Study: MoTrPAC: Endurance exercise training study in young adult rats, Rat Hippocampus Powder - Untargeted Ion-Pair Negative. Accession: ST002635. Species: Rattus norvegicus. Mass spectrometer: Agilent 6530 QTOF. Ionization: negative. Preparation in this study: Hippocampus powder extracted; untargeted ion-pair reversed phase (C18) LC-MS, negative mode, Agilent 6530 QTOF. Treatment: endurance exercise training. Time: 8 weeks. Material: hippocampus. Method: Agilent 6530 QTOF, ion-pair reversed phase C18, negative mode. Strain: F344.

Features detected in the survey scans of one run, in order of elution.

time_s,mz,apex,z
141,412.113,9.9e2,-
142,436.243,4.3e3,-
142,696.274,3.3e3,1
142,662.189,2.9e3,1
142,289.184,2.8e3,-
142,130.088,2.8e3,-
142,523.156,2.4e3,1
142,714.246,2.3e3,-
142,567.190,2.3e3,1
142,442.262,2.0e3,-
142,583.300,2.0e3,-
142,540.042,1.8e3,-
142,595.338,1.8e3,-
142,564.181,1.6e3,-
142,623.131,1.6e3,-
142,796.249,1.5e3,-
142,716.241,1.4e3,-
142,659.141,1.4e3,-
142,524.264,1.4e3,-
142,815.267,1.3e3,-
142,722.262,1.3e3,-
142,614.198,1.2e3,-
142,718.251,1.1e3,-
142,646.174,1.0e3,-
142,837.247,1.0e3,-
142,681.137,9.6e2,-
143,283.164,4.1e3,-
143,512.226,3.2e3,-
143,430.078,2.8e3,-
143,589.320,2.6e3,-
143,558.164,2.4e3,-
143,447.172,2.0e3,-
143,543.198,2.0e3,1
143,720.267,2.0e3,-
143,212.090,2.0e3,-
143,565.183,1.7e3,-
143,110.026,1.7e3,-
143,529.177,1.5e3,-
143,432.075,1.5e3,-
143,778.276,1.5e3,-
143,696.205,1.4e3,-
143,708.314,1.3e3,-
143,878.254,1.3e3,-
143,807.181,1.2e3,-
143,111.021,1.2e3,-
143,855.370,1.2e3,-
143,571.193,1.2e3,-
143,713.228,1.1e3,-
143,492.094,1.1e3,-
143,618.220,1.1e3,-
143,448.195,1.1e3,-
143,200.057,1.1e3,-
143,667.147,1.0e3,-
143,465.146,1.0e3,-
144,625.201,3.6e3,1
144,631.220,3.3e3,-
144,702.294,2.8e3,1
144,555.235,2.4e3,-
144,605.159,1.9e3,-
144,649.194,1.8e3,-
144,459.126,1.7e3,-
144,747.306,1.6e3,-
144,417.067,1.4e3,-
144,645.171,1.4e3,-
144,574.095,1.4e3,-
144,617.112,1.4e3,-
144,781.117,1.3e3,-
144,827.218,1.3e3,-
144,696.127,1.3e3,-
144,831.230,1.3e3,-
144,552.057,1.2e3,-
144,565.032,1.2e3,-
144,725.174,1.2e3,-
144,656.169,1.0e3,-
144,484.160,1.0e3,-
144,676.140,1.0e3,-
144,523.055,9.8e2,-
144,940.007,9.7e2,-
144,436.095,9.2e2,-
145,402.159,3.5e3,-
145,560.148,2.3e3,-
145,647.186,1.8e3,1
145,490.098,1.7e3,-
145,494.108,1.7e3,-
145,674.133,1.4e3,-
145,470.056,1.3e3,-
145,599.145,1.3e3,-
145,738.175,1.3e3,-
145,663.152,1.1e3,-
145,640.165,1.0e3,-
145,811.187,1.0e3,-
145,781.103,9.8e2,-
145,705.123,9.3e2,-
145,611.172,9.2e2,-
145,683.119,9.2e2,-
146,359.004,3.2e3,-
146,512.080,2.5e3,-
146,536.058,1.8e3,-
146,325.065,1.7e3,-
146,514.077,1.6e3,-
146,500.127,1.6e3,-
146,588.063,1.4e3,-
146,701.086,1.4e3,-
146,585.098,1.4e3,-
146,707.206,1.3e3,-
146,528.068,1.3e3,-
146,744.196,1.1e3,-
146,443.003,1.0e3,-
147,509.113,3.8e3,-
147,554.128,3.0e3,1
147,543.050,2.7e3,-
147,576.109,2.2e3,-
147,572.100,2.1e3,-
147,360.999,1.9e3,-
147,610.057,1.3e3,-
147,370.080,1.2e3,-
147,628.035,1.1e3,-
147,618.065,1.0e3,-
147,605.053,9.6e2,-
148,505.036,2.4e3,-
148,401.051,2.0e3,-
148,591.116,1.6e3,-
148,1051.946,1.5e3,-
148,407.068,1.2e3,-
148,516.991,1.2e3,-
148,347.048,1.1e3,-
149,134.047,2.1e3,-
149,452.082,1.8e3,-
149,546.042,1.6e3,-
149,342.987,1.5e3,-
149,545.046,1.4e3,-
150,423.033,3.0e3,-
150,441.006,2.1e3,-
150,534.081,2.0e3,-
150,616.076,1.5e3,-
150,141.017,1.5e3,-
150,581.019,1.2e3,-
150,483.054,1.1e3,-
150,610.067,1.1e3,-
150,376.098,9.7e2,-
150,429.053,9.3e2,-
150,1033.985,9.2e2,-
151,538.994,2.1e3,-
152,634.057,9.3e2,-
153,620.991,1.4e3,-
153,523.008,1.4e3,-
153,720.971,1.2e3,-
154,587.038,1.4e3,-
156,463.010,1.6e3,-
156,632.955,1.3e3,-
156,381.009,1.3e3,-
156,558.965,1.2e3,-
156,640.962,9.8e2,-
156,674.934,9.2e2,-
157,556.971,3.4e3,-
157,576.939,1.4e3,-
157,656.945,1.3e3,-
157,734.925,1.2e3,-
157,482.980,1.0e3,-
157,662.992,9.2e2,-
157,511.953,9.2e2,-
158,158.940,3.2e3,-
159,638.973,1.8e3,1
159,714.956,1.5e3,-
159,580.983,1.3e3,-
159,545.013,1.0e3,-
160,480.985,1.7e3,-
160,504.999,1.0e3,-
160,374.993,1.0e3,-
160,299.008,9.5e2,-
161,614.921,1.4e3,-
161,732.930,1.2e3,-
161,456.996,1.2e3,-
161,562.986,1.2e3,-
162,658.938,1.1e3,-
162,698.939,1.0e3,-
162,132.924,9.6e2,-
163,532.928,1.1e3,-
163,587.001,9.7e2,-
164,217.003,2.3e3,-
164,592.939,1.0e3,-
165,574.948,1.6e3,-
166,474.967,1.5e3,-
167,640.955,9.9e2,-
167,529.923,9.8e2,-
171,532.920,9.7e2,-
173,616.927,1.0e3,-
188,216.854,2.3e3,-
191,680.957,1.1e3,-
194,574.953,1.0e3,-
195,498.983,1.2e3,-
195,600.954,1.0e3,-
197,749.799,1.0e3,-
197,618.923,9.4e2,-
199,158.939,3.8e3,-
203,159.940,9.6e2,-
206,598.957,1.1e3,-
207,576.936,1.1e3,-
209,102.977,1.3e3,-
209,1079.941,1.3e3,-
